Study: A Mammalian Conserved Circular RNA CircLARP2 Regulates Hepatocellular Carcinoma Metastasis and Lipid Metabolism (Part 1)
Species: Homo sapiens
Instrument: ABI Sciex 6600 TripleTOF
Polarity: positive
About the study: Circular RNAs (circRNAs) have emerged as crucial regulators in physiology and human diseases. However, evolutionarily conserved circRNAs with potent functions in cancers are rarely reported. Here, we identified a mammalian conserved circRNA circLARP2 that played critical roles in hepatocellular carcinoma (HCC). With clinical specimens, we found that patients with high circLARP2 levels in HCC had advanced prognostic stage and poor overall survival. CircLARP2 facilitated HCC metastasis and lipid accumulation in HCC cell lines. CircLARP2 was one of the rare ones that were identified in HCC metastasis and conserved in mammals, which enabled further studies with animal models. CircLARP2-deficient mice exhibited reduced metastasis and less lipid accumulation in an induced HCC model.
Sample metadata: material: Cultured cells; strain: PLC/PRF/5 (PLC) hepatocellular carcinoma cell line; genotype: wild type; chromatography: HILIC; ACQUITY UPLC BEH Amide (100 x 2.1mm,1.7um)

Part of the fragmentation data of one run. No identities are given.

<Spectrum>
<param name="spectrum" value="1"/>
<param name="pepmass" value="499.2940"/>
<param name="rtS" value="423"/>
<moz>237.1304 308.1559 325.1988 331.1939 371.1219 411.2331 455.1333 482.2703 499.2888</moz>
<I>69 69 139 69 69 69 69 69 1000</I>
</Spectrum>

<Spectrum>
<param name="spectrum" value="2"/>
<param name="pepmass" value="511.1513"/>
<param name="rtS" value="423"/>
<moz>70.0636 291.0560 291.0631 374.1029 391.1189</moz>
<I>667 1000 333 1000 333</I>
</Spectrum>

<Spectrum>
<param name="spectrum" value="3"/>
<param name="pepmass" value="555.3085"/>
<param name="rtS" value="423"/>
<moz>72.0762 141.1013 161.1284 199.1068 227.0987 232.1667 324.1631 329.2149 367.1962 395.1869 458.2595 555.3024</moz>
<I>96 96 192 96 661 192 192 876 96 96 96 1000</I>
</Spectrum>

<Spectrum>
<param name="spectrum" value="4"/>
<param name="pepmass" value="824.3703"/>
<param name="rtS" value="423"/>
<moz>215.0773 317.1553 330.0415 397.1167 410.0201 415.1149 415.1406 428.0201 428.0433 428.0608 477.0415 555.3454 695.3043 807.3192 821.5555 824.3612</moz>
<I>50 198 25 25 25 50 25 74 74 25 25 25 25 25 25 1000</I>
</Spectrum>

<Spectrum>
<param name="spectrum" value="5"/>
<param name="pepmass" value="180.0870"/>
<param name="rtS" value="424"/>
<moz>95.0537 107.0222 107.0309 135.0662</moz>
<I>500 1000 500 500</I>
</Spectrum>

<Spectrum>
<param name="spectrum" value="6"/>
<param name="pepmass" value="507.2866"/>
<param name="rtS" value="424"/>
<moz>361.2023</moz>
<I>1000</I>
</Spectrum>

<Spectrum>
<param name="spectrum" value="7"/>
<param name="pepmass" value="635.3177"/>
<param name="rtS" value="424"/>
<moz>141.0928 169.0960 266.1411 551.2265 599.7519 618.3045 635.3250</moz>
<I>136 136 136 136 136 136 1000</I>
</Spectrum>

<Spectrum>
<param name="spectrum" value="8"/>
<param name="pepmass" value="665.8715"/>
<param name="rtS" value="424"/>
<moz>243.1468 348.1690 613.3110 649.0704 649.1492</moz>
<I>500 1000 500 500 500</I>
</Spectrum>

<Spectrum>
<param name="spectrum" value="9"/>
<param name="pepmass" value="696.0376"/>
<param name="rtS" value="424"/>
<moz>350.9671 544.9890 545.0054 581.8107 652.3180 666.3721 687.2790 696.0377</moz>
<I>154 309 618 154 154 154 154 1000</I>
</Spectrum>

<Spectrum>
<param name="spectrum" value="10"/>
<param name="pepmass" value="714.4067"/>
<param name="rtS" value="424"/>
<moz>226.1614 530.0291 627.2784 665.0886</moz>
<I>1000 1000 1000 1000</I>
</Spectrum>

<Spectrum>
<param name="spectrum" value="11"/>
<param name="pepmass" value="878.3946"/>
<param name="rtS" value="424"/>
<moz>670.7904 878.4029</moz>
<I>63 1000</I>
</Spectrum>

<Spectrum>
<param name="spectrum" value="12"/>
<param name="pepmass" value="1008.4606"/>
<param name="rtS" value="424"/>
<moz>878.3820 990.4310 1005.2123 1008.4628</moz>
<I>48 48 48 1000</I>
</Spectrum>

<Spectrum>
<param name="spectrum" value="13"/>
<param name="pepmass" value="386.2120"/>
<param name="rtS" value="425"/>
<moz>60.0492 127.0476 134.0245 158.0835 175.1221 254.1117 255.1521 272.1694 292.1281 310.1493 350.2012 369.1721 369.1937 369.2045 386.2094</moz>
<I>250 250 500 250 1000 250 250 250 250 250 250 250 1000 250 750</I>
</Spectrum>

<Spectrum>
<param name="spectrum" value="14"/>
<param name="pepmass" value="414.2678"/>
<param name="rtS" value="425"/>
<moz>70.0635 84.0831 110.0731 129.0991 169.1288 170.0914 197.1266 201.1142 218.1544 226.1549 228.1754 249.1054 258.1033 264.1160 268.0448 268.1621 317.1823 317.2124 317.2399 378.1494 414.2644</moz>
<I>600 600 200 1000 400 200 200 200 800 200 400 200 200 200 200 200 200 400 200 200 400</I>
</Spectrum>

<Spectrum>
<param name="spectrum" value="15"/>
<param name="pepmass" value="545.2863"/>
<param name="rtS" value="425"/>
<moz>155.0785 403.1540 527.2888 528.2606</moz>
<I>333 333 333 1000</I>
</Spectrum>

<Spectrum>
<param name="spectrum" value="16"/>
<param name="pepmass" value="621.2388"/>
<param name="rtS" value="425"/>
<moz>180.0960 456.1705 456.1975 501.2524</moz>
<I>1000 77 77 77</I>
</Spectrum>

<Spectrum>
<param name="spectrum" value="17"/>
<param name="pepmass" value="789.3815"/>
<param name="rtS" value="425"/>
<moz>269.1156 789.3876</moz>
<I>78 1000</I>
</Spectrum>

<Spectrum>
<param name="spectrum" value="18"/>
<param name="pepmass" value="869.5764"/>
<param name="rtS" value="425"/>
<moz>231.1718 473.3098 750.5002 750.5272 789.3876 866.7796 866.8210 866.8375 869.5869</moz>
<I>14 29 29 14 14 29 29 14 1000</I>
</Spectrum>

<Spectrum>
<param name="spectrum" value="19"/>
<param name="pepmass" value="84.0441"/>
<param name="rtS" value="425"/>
<moz>42.0316</moz>
<I>1000</I>
</Spectrum>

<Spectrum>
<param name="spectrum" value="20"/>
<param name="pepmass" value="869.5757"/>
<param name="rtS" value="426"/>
<moz>86.0974 473.2854 473.3129 750.4810 750.5157 851.5645 866.8417 869.5662</moz>
<I>16 16 31 16 47 16 16 1000</I>
</Spectrum>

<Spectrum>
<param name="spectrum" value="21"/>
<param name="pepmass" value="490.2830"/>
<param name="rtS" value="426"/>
<moz>129.1022 184.0721 242.1767 243.1333 243.1443 246.1092 261.1485 371.2349 472.2769</moz>
<I>667 1000 333 333 333 333 333 333 333</I>
</Spectrum>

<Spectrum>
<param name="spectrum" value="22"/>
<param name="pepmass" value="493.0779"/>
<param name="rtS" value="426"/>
<moz>70.0611 124.9309 245.1071 249.0233 249.0499 249.0654 249.0942 249.1186 289.0117</moz>
<I>150 300 450 150 750 150 150 300 1000</I>
</Spectrum>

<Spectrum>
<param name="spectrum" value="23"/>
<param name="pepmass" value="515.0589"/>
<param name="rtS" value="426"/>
<moz>70.0670 72.0773 127.0444 226.1463 226.1632 231.0520 249.0521 267.0172 267.0402 271.0207 271.0878 310.9539 310.9837 310.9961 343.2410 350.9851 387.1431 504.2864</moz>
<I>500 250 250 250 250 250 250 500 250 1000 250 250 750 500 250 250 250 250</I>
</Spectrum>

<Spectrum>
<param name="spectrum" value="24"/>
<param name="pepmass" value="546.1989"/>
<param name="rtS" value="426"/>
<moz>129.1006 138.0513 168.0613 186.0851 204.0943 280.0826 341.9717 426.1519 426.1693 427.1359 427.1533 445.1479 445.1776 484.1938 502.1618 528.1989 529.1650 529.3234 546.1962</moz>
<I>81 40 81 81 81 40 40 81 121 40 40 81 40 40 40 81 40 40 1000</I>
</Spectrum>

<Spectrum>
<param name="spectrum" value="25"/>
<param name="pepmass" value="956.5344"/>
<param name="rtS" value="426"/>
<moz>546.2061</moz>
<I>1000</I>
</Spectrum>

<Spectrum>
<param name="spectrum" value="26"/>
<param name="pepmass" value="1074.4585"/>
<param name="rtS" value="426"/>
<moz>956.5572 1056.4554 1057.3920 1071.0941 1074.4678</moz>
<I>38 38 38 38 1000</I>
</Spectrum>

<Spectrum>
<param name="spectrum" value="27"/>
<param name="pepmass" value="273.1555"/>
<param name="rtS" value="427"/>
<moz>60.0547 72.0761 116.0584 134.0636 152.0694 175.1166 227.1196</moz>
<I>1000 1000 1000 1000 1000 1000 1000</I>
</Spectrum>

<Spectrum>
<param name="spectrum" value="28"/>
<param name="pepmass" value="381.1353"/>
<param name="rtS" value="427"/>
<moz>110.0687 167.0883 167.9959 169.0612 182.0228 244.1227 252.0953 266.1158 291.0868 324.1071 324.1198 363.1196 363.1330 364.1218</moz>
<I>250 250 250 500 250 250 750 1000 250 500 250 500 250 500</I>
</Spectrum>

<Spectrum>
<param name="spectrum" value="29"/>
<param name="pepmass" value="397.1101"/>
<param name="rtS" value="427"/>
<moz>84.0792 100.0737 110.0717 156.0706 251.1591 283.0775 283.0941 300.1663 308.1136 308.1308 308.1432 380.1114</moz>
<I>500 250 500 250 250 250 250 250 250 250 250 1000</I>
</Spectrum>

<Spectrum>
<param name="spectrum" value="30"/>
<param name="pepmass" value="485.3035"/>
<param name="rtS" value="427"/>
<moz>70.0694 129.0959 183.1355 211.1405 258.1328 275.1683 357.2312</moz>
<I>500 1000 500 500 500 500 500</I>
</Spectrum>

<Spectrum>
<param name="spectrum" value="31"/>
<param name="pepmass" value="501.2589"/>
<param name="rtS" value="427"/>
<moz>70.0635 70.0682 126.0534 129.1119 169.1380 203.0960 239.1512 240.1235 386.1543 401.1815 483.0601 501.2526</moz>
<I>1000 333 333 667 333 333 333 667 333 333 333 333</I>
</Spectrum>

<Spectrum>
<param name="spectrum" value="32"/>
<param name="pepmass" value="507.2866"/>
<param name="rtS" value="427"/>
<moz>71.0669 72.0773 86.0909 120.0786 229.1062 302.9775 310.1890 356.1670 361.2075 361.2396 379.2406 490.2364 507.2828</moz>
<I>186 186 186 186 186 186 186 186 186 186 186 186 1000</I>
</Spectrum>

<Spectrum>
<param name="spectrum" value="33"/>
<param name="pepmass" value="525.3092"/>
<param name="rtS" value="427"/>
<moz>98.0610 102.0485 254.1678 426.2538 481.2920 525.3129</moz>
<I>89 89 89 89 89 1000</I>
</Spectrum>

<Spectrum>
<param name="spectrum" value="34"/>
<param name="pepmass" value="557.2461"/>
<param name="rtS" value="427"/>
<moz>86.0922 180.0847 201.1003 213.1401 249.0412 442.3037 555.5833 557.2539</moz>
<I>142 1000 142 142 142 142 142 285</I>
</Spectrum>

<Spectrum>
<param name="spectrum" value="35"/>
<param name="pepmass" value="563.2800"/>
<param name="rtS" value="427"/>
<moz>70.0623 74.0568 104.0542 129.1039 204.0825 204.0985 229.1530 246.1777 260.1483 304.0155 319.1275 377.2047 426.1900 426.2219 492.2234 546.2263</moz>
<I>250 250 500 1000 500 250 250 250 750 250 250 250 250 250 250 250</I>
</Spectrum>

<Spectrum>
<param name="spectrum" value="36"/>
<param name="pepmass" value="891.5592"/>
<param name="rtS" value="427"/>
<moz>891.3315 891.3566 891.3986 891.4448 891.5245 891.5706 891.6420 891.8140 891.9273 891.9525 892.0490</moz>
<I>170 170 170 252 507 1000 252 170 170 170 170</I>
</Spectrum>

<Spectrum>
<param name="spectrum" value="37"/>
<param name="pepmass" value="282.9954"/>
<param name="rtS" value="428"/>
<moz>136.9245 155.0383</moz>
<I>1000 1000</I>
</Spectrum>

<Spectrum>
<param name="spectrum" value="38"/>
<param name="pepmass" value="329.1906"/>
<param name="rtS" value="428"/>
<moz>60.0558 70.0600 70.0706 84.0522 98.0527 98.9816 112.0814 120.9951 123.0721 134.0653 136.0888 151.0868 151.1006 157.1046 173.0993 177.9921 180.0810 185.0899 195.1136 197.1129 208.0239 209.1422 237.1302 252.1377 254.1477 312.1473 312.1672 329.1891</moz>
<I>246 246 368 123 123 368 368 246 123 368 491 123 491 123 614 123 368 123 246 1000 123 246 123 123 123 246 246 368</I>
</Spectrum>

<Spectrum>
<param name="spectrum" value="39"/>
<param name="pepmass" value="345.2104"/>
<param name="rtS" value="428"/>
<moz>70.0612 84.0844 114.0448 127.0873 129.1072 130.0814 142.0408 147.1129 147.1214 156.0706 171.1157 173.0808 196.0687 213.0991 230.1006 244.1513 244.1667 269.0812 301.1849</moz>
<I>500 750 250 750 750 250 250 250 250 250 250 250 250 500 250 250 1000 250 250</I>
</Spectrum>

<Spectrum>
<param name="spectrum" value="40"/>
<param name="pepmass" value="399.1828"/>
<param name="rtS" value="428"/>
<moz>56.0468 61.0059 69.0323 70.0623 74.0617 84.0419 97.0299 102.0557 116.0721 117.0339 127.0097 127.0778 127.0905 136.0626 145.0324 155.0733 163.0299 187.0700 189.0298 227.0901 227.1028 250.0913 256.1229 256.1341 264.0842 284.1165 298.0811 298.0957</moz>
<I>31 31 31 217 31 31 400 214 93 31 31 31 31 548 62 93 31 31 31 31 62 1000 93 31 31 124 62 62</I>
</Spectrum>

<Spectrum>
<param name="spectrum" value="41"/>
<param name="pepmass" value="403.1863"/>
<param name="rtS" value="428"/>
<moz>70.0612 72.0774 74.0617 84.0432 100.0343 102.0528 112.0799 116.0645 120.0786 130.0509 141.0995 155.0716 158.0907 175.1241 201.1283 211.1507 217.0807 226.1086 232.9958 239.1599 251.1146 256.1701 269.1227 274.1716 332.1456 386.2041</moz>
<I>500 250 250 500 500 500 250 250 500 250 250 500 250 750 250 250 250 250 250 250 500 250 250 250 250 1000</I>
</Spectrum>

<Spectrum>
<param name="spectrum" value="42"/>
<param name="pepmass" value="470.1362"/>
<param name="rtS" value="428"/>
<moz>70.0612 110.0732 213.1237 244.1338 280.1559 284.1638 295.0658 295.0948 323.0809 323.1112 355.1891 426.1872 466.2350</moz>
<I>200 400 200 200 200 200 200 1000 200 200 200 400 200</I>
</Spectrum>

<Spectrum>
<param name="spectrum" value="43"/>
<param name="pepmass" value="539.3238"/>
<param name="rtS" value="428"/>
<moz>166.0527 195.0880 493.1749 539.3284</moz>
<I>165 331 165 1000</I>
</Spectrum>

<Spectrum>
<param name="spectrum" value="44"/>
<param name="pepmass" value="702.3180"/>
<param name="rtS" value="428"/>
<moz>458.1448 573.2836 702.3245</moz>
<I>71 71 1000</I>
</Spectrum>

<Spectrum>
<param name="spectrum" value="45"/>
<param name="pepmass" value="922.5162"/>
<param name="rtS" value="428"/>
<moz>674.4238 702.3171</moz>
<I>1000 1000</I>
</Spectrum>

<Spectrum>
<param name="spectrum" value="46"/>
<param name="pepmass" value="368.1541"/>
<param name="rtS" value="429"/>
<moz>70.0670 110.0702 156.0724 156.0829 168.0069 168.0178 168.9955 196.0785 235.1048 253.1003 271.1089 278.0641 286.1357</moz>
<I>124 1000 497 124 373 124 124 124 124 249 124 124 124</I>
</Spectrum>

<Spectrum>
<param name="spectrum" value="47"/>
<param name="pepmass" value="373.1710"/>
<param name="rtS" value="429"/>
<moz>70.0647 70.0729 112.0889 116.0660 127.0810 130.0381 148.0518 155.0751 157.1099 169.1033 175.1129 181.0856 195.1155 217.1014 217.1221 237.1367 241.1219 254.0334 254.1521 272.1766 276.1506 285.2711 311.2170 314.1690 329.1891 355.1785 356.1697 356.1962</moz>
<I>1000 500 500 250 250 250 250 500 750 250 250 250 500 250 750 250 250 250 1000 750 250 250 250 250 250 250 250 250</I>
</Spectrum>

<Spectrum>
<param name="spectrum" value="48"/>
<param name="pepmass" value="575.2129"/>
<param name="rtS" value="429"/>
<moz>70.0647 289.1028 309.1134 326.9595 389.1507 389.1646 429.1426 504.1513 523.5945 558.1832 568.1909 573.4047 573.4518 575.2198</moz>
<I>35 24 24 12 24 12 35 12 12 12 35 12 35 1000</I>
</Spectrum>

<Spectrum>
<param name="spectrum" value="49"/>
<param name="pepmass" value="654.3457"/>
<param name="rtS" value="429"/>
<moz>86.0922 150.0488 332.6836 409.9400 449.2284 518.3569 532.2831 539.3350 556.2825 567.2802 572.7723 575.2097 575.2232 575.2569 636.2851 645.3096 654.3365 654.3545</moz>
<I>87 87 87 87 87 87 87 87 87 87 87 87 173 87 87 87 1000 258</I>
</Spectrum>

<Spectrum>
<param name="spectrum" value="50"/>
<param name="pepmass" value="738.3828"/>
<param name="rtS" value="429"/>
<moz>494.0647 654.3113 720.3362 729.3632</moz>
<I>1000 1000 1000 1000</I>
</Spectrum>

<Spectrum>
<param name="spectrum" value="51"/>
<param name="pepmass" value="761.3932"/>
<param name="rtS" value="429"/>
<moz>136.0806 233.1417 427.1073 581.3226 602.1356 701.7809 702.3171 738.3011 738.3813</moz>
<I>1000 1000 1000 1000 1000 1000 1000 1000 1000</I>
</Spectrum>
